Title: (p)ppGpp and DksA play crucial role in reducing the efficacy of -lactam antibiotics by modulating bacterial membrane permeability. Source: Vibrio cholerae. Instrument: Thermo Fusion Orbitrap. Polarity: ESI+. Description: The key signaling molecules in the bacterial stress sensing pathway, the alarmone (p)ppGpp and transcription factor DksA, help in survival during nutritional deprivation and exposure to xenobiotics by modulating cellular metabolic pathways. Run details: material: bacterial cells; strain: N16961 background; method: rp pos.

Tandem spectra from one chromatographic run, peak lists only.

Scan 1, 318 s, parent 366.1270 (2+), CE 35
84.045 42
102.056 21
120.045 11
130.050 33
148.061 13
168.066 13
178.073 100
214.072 6
297.111 12
454.148 6

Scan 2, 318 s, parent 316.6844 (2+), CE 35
72.081 56
84.081 42
88.040 32
99.056 16
129.103 100
145.035 31
159.077 60
163.046 17
176.985 51
285.192 30

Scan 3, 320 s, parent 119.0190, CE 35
59.888 51
63.008 65
72.045 57
72.081 75
86.993 78
91.055 100
105.004 52

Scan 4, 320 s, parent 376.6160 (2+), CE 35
84.045 13
84.081 12
86.097 14
110.072 11
129.103 20
130.051 9
178.073 100
334.600 8
448.134 8
494.273 9

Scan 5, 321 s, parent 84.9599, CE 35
54.375 55
56.733 66
56.965 100
58.234 57
66.334 56
70.632 54
73.681 52
80.055 56
81.332 55

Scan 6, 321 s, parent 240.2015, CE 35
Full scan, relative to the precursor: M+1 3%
53.481 56
65.486 51
70.645 50
71.660 50
72.609 46
73.491 47
89.606 48
157.226 51
208.084 49
240.203 100

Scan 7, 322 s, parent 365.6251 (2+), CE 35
84.045 47
102.056 27
120.045 17
120.081 14
130.051 39
148.061 16
168.066 17
178.073 100
297.110 11
454.148 11

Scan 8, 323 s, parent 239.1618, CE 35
67.055 29
73.047 40
74.057 20
81.070 22
91.058 22
145.090 21
239.162 100

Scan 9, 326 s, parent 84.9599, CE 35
56.965 100
59.236 75
64.453 77
72.437 72

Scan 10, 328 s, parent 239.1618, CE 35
67.937 31
69.907 34
73.047 34
89.060 63
91.058 38
93.942 36
95.086 43
107.851 34
239.163 100

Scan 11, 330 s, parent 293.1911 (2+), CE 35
62.060 19
81.070 36
102.092 100
123.117 50
145.050 28
149.024 49
193.139 77
193.641 13
202.108 78
293.192 42

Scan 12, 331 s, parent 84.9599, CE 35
52.701 93
54.556 96
63.317 84
63.887 100
73.099 96
79.182 88

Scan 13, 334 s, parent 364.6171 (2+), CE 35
84.045 58
102.056 25
120.045 15
130.051 42
148.061 24
168.066 16
176.057 15
295.095 100
313.106 15
341.100 29

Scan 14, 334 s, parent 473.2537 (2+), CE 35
72.081 22
86.097 100
185.166 66
213.161 29
254.126 8
464.251 6
517.275 11
618.324 17
733.350 29
734.354 11

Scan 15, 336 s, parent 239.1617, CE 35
57.070 26
62.036 26
63.070 30
73.047 48
89.060 45
115.146 30
149.971 29
149.982 41
150.009 37
239.162 100

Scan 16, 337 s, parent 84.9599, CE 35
56.965 100
80.594 82

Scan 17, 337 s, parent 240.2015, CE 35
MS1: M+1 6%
50.031 37
103.896 33
115.031 33
240.203 100

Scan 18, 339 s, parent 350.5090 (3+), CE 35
70.066 97
72.081 44
88.040 41
112.087 27
120.081 69
175.120 40
187.108 100
246.157 91
418.214 59
418.716 31

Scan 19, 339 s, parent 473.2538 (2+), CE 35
72.081 37
86.097 100
173.534 66
185.166 54
267.916 27
422.461 22
640.158 22
721.922 23
733.351 25
837.769 26

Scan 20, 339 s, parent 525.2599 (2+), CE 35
70.065 8
72.081 5
175.119 9
187.108 12
246.157 28
406.814 5
467.748 10
468.250 6
525.262 100
689.335 10

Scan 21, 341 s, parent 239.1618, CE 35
73.047 20
99.083 21
120.143 17
185.800 22
239.163 100

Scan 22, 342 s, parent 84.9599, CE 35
58.813 92
61.134 90
67.098 100
69.953 82

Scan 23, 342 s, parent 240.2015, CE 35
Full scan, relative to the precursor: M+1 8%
54.220 75
61.412 73
68.611 64
73.313 72
97.576 71
113.556 79
173.549 100
173.880 69
184.497 71
240.202 99

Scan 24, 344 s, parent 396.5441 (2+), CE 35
72.081 9
86.097 9
101.860 8
114.038 20
124.076 8
136.062 100
243.117 11
295.379 9
318.898 14
531.964 12

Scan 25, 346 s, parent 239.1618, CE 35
59.067 24
70.055 27
135.835 24
153.038 26
211.244 23
239.163 100

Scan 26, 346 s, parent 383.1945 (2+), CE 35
63.750 16
74.060 32
129.103 34
187.145 100
344.987 16
408.080 16
542.352 16
551.251 25
742.041 17
760.156 17

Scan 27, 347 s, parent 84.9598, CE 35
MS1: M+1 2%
55.901 81
56.965 88
60.578 94
61.498 83
62.466 93
69.880 97
72.841 100

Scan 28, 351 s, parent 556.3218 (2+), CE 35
70.065 10
86.097 27
116.071 20
129.103 9
142.123 5
187.144 6
197.130 10
226.156 7
540.318 8
556.324 100

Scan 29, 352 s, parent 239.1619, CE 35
69.070 24
81.070 25
91.058 25
149.937 25
149.972 28
149.981 24
150.008 26
150.016 27
205.999 24
239.164 100

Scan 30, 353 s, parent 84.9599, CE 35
52.548 40
56.965 100
83.213 45

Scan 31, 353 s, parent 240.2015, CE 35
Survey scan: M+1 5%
63.018 76
170.916 100
236.841 83
240.203 99

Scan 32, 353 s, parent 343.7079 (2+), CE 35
69.070 6
70.066 21
86.097 100
129.102 6
130.087 9
147.113 7
199.181 17
345.214 22
460.242 12
573.327 11

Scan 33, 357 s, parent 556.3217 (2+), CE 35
68.186 20
86.097 27
116.071 23
173.533 19
226.961 18
232.732 20
474.742 19
556.324 100
640.036 20
664.552 22

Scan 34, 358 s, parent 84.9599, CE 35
52.299 86
52.357 100
54.235 87
69.070 99
69.232 89
70.501 98

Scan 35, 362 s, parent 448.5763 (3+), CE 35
73.047 54
84.081 50
104.053 37
110.072 37
129.103 100
361.027 50
362.027 87
363.024 35
432.089 64
448.577 62

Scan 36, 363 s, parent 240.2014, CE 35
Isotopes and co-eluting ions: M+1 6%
71.402 63
73.364 70
93.781 56
107.098 71
111.711 62
149.951 59
219.626 55
240.202 100

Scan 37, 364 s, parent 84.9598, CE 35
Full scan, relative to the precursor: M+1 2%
56.965 100
70.019 92
77.105 92

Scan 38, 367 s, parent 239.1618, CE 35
71.004 20
239.163 100

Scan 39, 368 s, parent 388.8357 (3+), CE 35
70.066 41
72.081 28
84.081 23
110.072 100
116.071 45
223.065 46
225.044 38
281.052 23
299.063 35
388.837 44

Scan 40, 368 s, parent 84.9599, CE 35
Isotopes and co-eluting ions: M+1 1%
50.347 89
55.347 83
56.965 100
58.658 86
64.723 74
75.948 81

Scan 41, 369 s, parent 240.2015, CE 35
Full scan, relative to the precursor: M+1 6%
55.046 61
64.075 54
177.844 51
208.850 53
240.202 100

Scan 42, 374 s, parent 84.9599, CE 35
54.397 95
57.146 91
58.087 76
67.089 79
68.885 84
70.106 85
80.417 100

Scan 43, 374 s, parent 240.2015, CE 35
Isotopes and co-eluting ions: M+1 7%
91.952 58
182.982 59
240.203 100

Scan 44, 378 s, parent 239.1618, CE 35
69.986 19
73.047 28
106.934 19
239.163 100

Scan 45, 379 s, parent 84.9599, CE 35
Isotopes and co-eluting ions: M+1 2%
50.795 88
67.386 100
75.564 86
81.602 98

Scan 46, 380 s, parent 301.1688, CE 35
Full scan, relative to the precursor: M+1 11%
66.881 37
84.960 88
273.174 37
282.812 30
301.170 100

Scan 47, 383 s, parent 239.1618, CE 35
96.962 19
239.163 100

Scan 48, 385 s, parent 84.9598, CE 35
63.393 100
66.683 92

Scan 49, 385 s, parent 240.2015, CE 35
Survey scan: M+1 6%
57.387 53
69.379 48
72.488 55
73.789 48
76.001 47
97.192 48
118.679 51
157.275 49
173.546 100
173.837 50

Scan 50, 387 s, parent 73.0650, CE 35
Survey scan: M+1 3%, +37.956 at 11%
55.054 100
73.065 50

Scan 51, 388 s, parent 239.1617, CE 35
57.070 34
73.047 33
81.070 28
95.119 23
118.076 26
126.872 26
239.163 100

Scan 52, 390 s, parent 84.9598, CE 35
50.883 94
56.965 100
69.570 92
74.091 88

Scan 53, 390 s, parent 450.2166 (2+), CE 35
84.081 15
120.081 100
129.103 25
173.536 20
217.098 11
245.094 12
262.119 10
364.029 11
619.040 10
638.317 13

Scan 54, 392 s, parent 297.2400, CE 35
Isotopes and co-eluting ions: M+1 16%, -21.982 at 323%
57.070 3
73.047 3
84.081 2
86.097 2
117.856 3
239.287 2
267.000 7
281.052 6
283.031 7
297.241 100

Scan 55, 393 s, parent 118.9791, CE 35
59.049 100
72.081 92
85.042 84
99.097 84
103.123 91
105.004 78

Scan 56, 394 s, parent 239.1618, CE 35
57.968 23
73.047 37
81.070 31
91.058 35
95.086 24
124.968 23
179.080 22
239.163 100

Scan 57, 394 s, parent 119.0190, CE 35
52.614 99
54.683 89
56.506 97
56.844 86
67.259 98
68.889 100
79.087 88
91.507 97
102.272 100
113.238 91

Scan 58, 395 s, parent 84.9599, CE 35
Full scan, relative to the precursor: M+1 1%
52.005 60
56.965 100
63.254 66
75.799 61

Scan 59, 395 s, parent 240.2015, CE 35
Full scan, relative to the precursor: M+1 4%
101.081 73
194.081 100
240.203 93

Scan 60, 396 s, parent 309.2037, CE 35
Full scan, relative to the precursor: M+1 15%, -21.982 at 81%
66.905 13
80.948 12
83.940 11
129.996 11
309.205 100
